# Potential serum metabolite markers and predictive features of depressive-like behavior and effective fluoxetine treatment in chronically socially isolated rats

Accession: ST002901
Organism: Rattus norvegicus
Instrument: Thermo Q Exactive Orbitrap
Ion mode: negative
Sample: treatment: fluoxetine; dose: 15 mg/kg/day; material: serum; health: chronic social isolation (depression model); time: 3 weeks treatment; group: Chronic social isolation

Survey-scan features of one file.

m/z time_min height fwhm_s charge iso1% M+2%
61.988 4.92 1.3e6 16 - - -
254.982 5.08 1.8e7 26 1 7 4
174.042 5.08 9.2e5 26 1 7 -
105.020 5.20 3.9e6 26 1 3 1
281.054 5.20 1.8e6 13 1 9 30
245.078 5.20 1.3e6 13 1 10 -
291.083 5.20 1.1e6 13 1 12 -
308.073 5.20 5.8e5 13 1 9 -
175.026 5.25 6.7e6 40 1 6 1
87.009 5.25 2.7e6 23 - - -
187.073 5.25 1.9e6 20 1 8 1
157.028 5.25 7.7e5 13 - - -
167.057 5.25 6.4e5 13 - - -
227.998 5.47 1.4e6 20 1 9 4
89.025 5.53 5.2e7 16 1 0 -
243.062 5.53 1.1e7 17 1 9 1
279.039 5.53 6.7e6 20 1 10 31
289.068 5.53 5.7e6 17 1 11 2
333.094 5.53 1.9e6 17 1 13 2
306.058 5.53 1.9e6 20 1 9 3
222.992 5.53 1.4e6 17 1 6 4
349.089 5.53 9.6e5 20 1 13 3
149.996 5.53 9.1e5 83 - - -
91.004 5.53 5.6e5 125 - - -
239.998 5.64 4.8e6 20 1 10 4
180.034 5.69 1.6e6 20 1 5 4
514.284 5.80 1.6e6 17 1 27 4
326.124 5.86 8.1e5 23 1 16 2
61.988 5.91 1.4e6 26 - - -
512.268 5.97 6.0e5 13 1 30 -
217.083 6.08 2.0e6 17 1 8 1
292.140 6.13 2.3e6 23 1 12 2
89.025 6.19 5.6e7 80 1 3 -
105.020 6.24 3.1e6 43 - - -
349.114 6.30 2.1e6 13 1 13 2
232.976 6.30 6.3e5 13 1 7 4
278.070 6.35 6.3e5 13 1 11 -
188.987 6.41 1.5e6 13 1 6 4
149.046 6.47 2.0e6 10 1 10 -
514.284 6.52 7.5e6 13 1 28 3
90.028 6.52 2.1e6 33 - - -
417.119 6.57 2.7e6 13 1 24 4
89.025 6.63 6.2e7 36 1 3 1
209.067 6.63 2.1e7 13 1 8 1
199.039 6.63 9.9e6 13 1 7 32
61.988 6.63 3.7e6 13 - - -
105.020 6.63 3.3e6 33 - - -
87.009 6.63 2.7e6 46 - - -
253.093 6.63 1.8e6 16 1 12 -
226.057 6.63 1.3e6 16 1 7 6
213.976 6.63 1.2e6 13 2 17 -
133.015 6.63 1.1e6 26 1 4 -
218.997 6.63 9.5e5 13 - - -
289.039 6.63 6.0e5 13 - - -
91.004 6.68 6.6e5 73 - - -
61.988 6.74 2.5e6 33 - - -
748.529 6.85 5.9e5 10 1 47 -
750.545 6.90 8.9e5 13 1 45 -
140.987 6.90 8.0e5 13 - - -
722.513 6.90 5.4e5 13 1 45 -
514.284 6.96 4.6e6 13 1 29 -
885.550 6.96 2.2e6 17 1 46 14
89.025 7.07 4.8e7 10 - - -
857.519 7.07 1.0e6 17 1 51 27
240.019 7.13 1.3e6 13 1 5 4
833.519 7.13 7.4e5 17 1 47 21
166.019 7.46 7.1e6 13 1 4 4
103.041 7.46 5.5e5 27 - - -
205.979 7.52 2.3e6 13 2 16 -
810.530 7.52 9.1e5 13 1 43 12
457.236 7.57 7.1e5 23 1 25 3
80.917 7.63 1.5e7 10 - - -
252.055 7.63 1.1e6 10 1 8 -
331.655 7.63 8.9e5 10 - - -
197.067 7.63 8.6e5 10 1 7 -
329.657 7.63 7.2e5 10 - - -
151.062 7.63 6.9e5 13 1 6 -
89.025 7.68 6.2e7 13 - - -
375.605 7.68 3.1e6 16 1 2 61
373.607 7.68 2.0e6 16 1 2 -
230.988 7.68 1.1e6 10 1 7 102
222.765 7.68 8.2e5 23 - - -
80.917 7.73 4.2e7 10 - - -
78.919 7.73 4.1e7 13 - - -
294.688 7.73 4.6e6 16 1 4 98
177.870 7.73 3.7e6 13 - - -
160.844 7.73 3.2e6 13 - - -
175.872 7.73 1.9e6 10 - - -
179.868 7.73 1.8e6 10 - - -
158.846 7.73 1.6e6 10 - - -
298.684 7.73 1.5e6 16 - - -
292.690 7.73 1.5e6 16 1 8 -
162.842 7.73 1.4e6 13 - - -
300.009 7.73 8.1e5 13 1 8 101
224.763 7.73 5.7e5 23 - - -
61.988 7.79 6.6e5 13 - - -
462.299 7.84 7.8e6 10 1 24 -
207.051 7.84 6.9e5 36 1 6 -
436.284 7.90 7.5e6 13 - - -
197.067 7.90 7.5e5 13 - - -
124.993 7.96 2.2e7 17 1 2 4
500.278 7.96 4.4e6 13 1 28 -
283.068 7.96 2.3e6 13 - - -
524.278 7.96 1.0e6 13 - - -
152.003 7.96 7.4e5 13 - - -
105.020 7.96 6.6e5 20 - - -
89.025 8.01 7.0e7 23 1 3 1
480.310 8.01 1.7e7 13 1 25 4
478.294 8.01 5.9e6 13 1 24 -
476.278 8.01 4.2e6 10 1 24 -
619.289 8.01 2.6e6 13 1 30 7
91.004 8.01 1.4e6 66 - - -
346.081 8.01 1.3e6 10 - - -
149.995 8.01 9.0e5 110 1 7 -
112.987 8.01 7.4e5 30 - - -
61.988 8.01 6.9e5 20 - - -
92.035 8.01 6.6e5 129 - - -
452.278 8.07 1.1e7 13 1 22 3
599.321 8.07 9.7e6 13 1 31 7
243.062 8.07 8.7e6 10 - - -
336.072 8.07 1.5e6 13 1 14 -
153.032 8.07 8.2e5 10 - - -
266.088 8.07 7.7e5 10 1 10 -
283.078 8.07 6.7e5 10 - - -
597.305 8.07 5.9e5 13 - - -
256.059 8.07 5.8e5 13 - - -
89.025 8.12 5.3e7 14 1 5 -
571.289 8.12 1.5e6 13 1 24 -
464.314 8.12 9.1e5 13 1 25 -
854.592 8.24 1.6e6 14 1 51 15
850.561 8.24 6.3e5 14 - - -
826.561 8.29 2.9e6 14 1 52 -
830.592 8.35 2.2e6 17 1 48 19
105.020 8.35 9.2e5 14 - - -
164.073 8.41 6.9e6 10 1 10 -
802.561 8.41 6.6e6 13 1 48 26
544.268 8.41 2.0e6 13 1 28 5
174.100 8.41 9.5e5 10 - - -
92.035 8.41 5.4e5 20 - - -
89.025 8.46 6.6e7 23 - - -
194.104 8.46 8.3e6 13 1 8 -
818.556 8.46 2.2e6 10 1 47 15
778.561 8.46 1.2e6 13 1 43 12
209.067 8.46 7.8e5 20 1 6 -
344.135 8.46 6.6e5 13 - - -
520.268 8.46 5.8e5 13 1 30 -
71.014 8.46 5.6e5 23 - - -
269.088 8.52 1.3e6 13 1 8 -
91.004 8.52 1.2e6 27 - - -
145.015 8.62 2.6e6 13 1 5 -
155.011 8.62 2.4e6 13 1 6 -
105.020 8.62 2.1e6 26 1 4 -
215.033 8.62 1.9e6 13 1 8 31
61.988 8.62 1.7e6 10 - - -
149.047 8.62 1.5e6 26 1 5 -
175.026 8.62 1.5e6 20 - - -
111.021 8.62 1.4e6 10 - - -
101.025 8.62 9.4e5 16 1 4 -
296.081 8.62 9.0e5 10 - - -
133.015 8.62 7.0e5 23 - - -
157.043 8.62 5.4e5 10 - - -
157.038 8.68 1.0e8 10 1 4 -
114.032 8.68 9.4e6 10 - - -
97.005 8.68 2.6e6 10 - - -
91.004 8.68 1.5e6 33 1 3 -
158.035 8.68 1.5e6 10 - - -
92.035 8.68 6.7e5 16 - - -
89.025 8.73 6.4e7 13 - - -
272.089 8.73 3.1e7 10 1 11 -
226.084 8.73 1.3e7 10 - - -
316.115 8.73 9.1e5 10 - - -
112.987 8.73 7.2e5 43 1 2 -
130.089 8.84 2.3e6 13 - - -
167.022 8.95 1.1e8 13 1 6 -
89.025 8.95 6.7e7 29 - - -
203.083 8.95 3.4e7 10 1 12 -
747.566 8.95 5.6e6 13 1 45 11
256.094 8.95 4.7e6 13 - - -
302.099 8.95 1.8e6 13 - - -
201.125 8.95 1.6e6 10 1 14 -
516.267 8.95 1.3e6 10 - - -
249.088 8.95 8.7e5 10 - - -
745.551 8.95 7.7e5 13 1 44 -
383.146 9.01 8.3e5 10 - - -
253.120 9.01 6.6e5 13 - - -
300.039 9.01 6.2e5 13 - - -
612.331 9.06 2.7e6 13 - - -
147.031 9.06 2.0e6 17 1 6 -
614.347 9.06 1.3e6 13 - - -
568.363 9.12 3.8e7 13 1 30 6
588.331 9.12 3.0e7 13 1 32 7
566.347 9.12 1.2e7 17 1 31 -
63.153 9.12 2.0e6 10 - - -
508.340 9.12 1.5e6 13 1 27 -
528.309 9.12 1.1e6 13 1 35 -
60.038 9.12 1.1e6 10 - - -
594.378 9.12 9.1e5 10 - - -
592.362 9.12 8.8e5 13 - - -
582.378 9.12 6.5e5 13 - - -
612.388 9.12 5.5e5 13 - - -
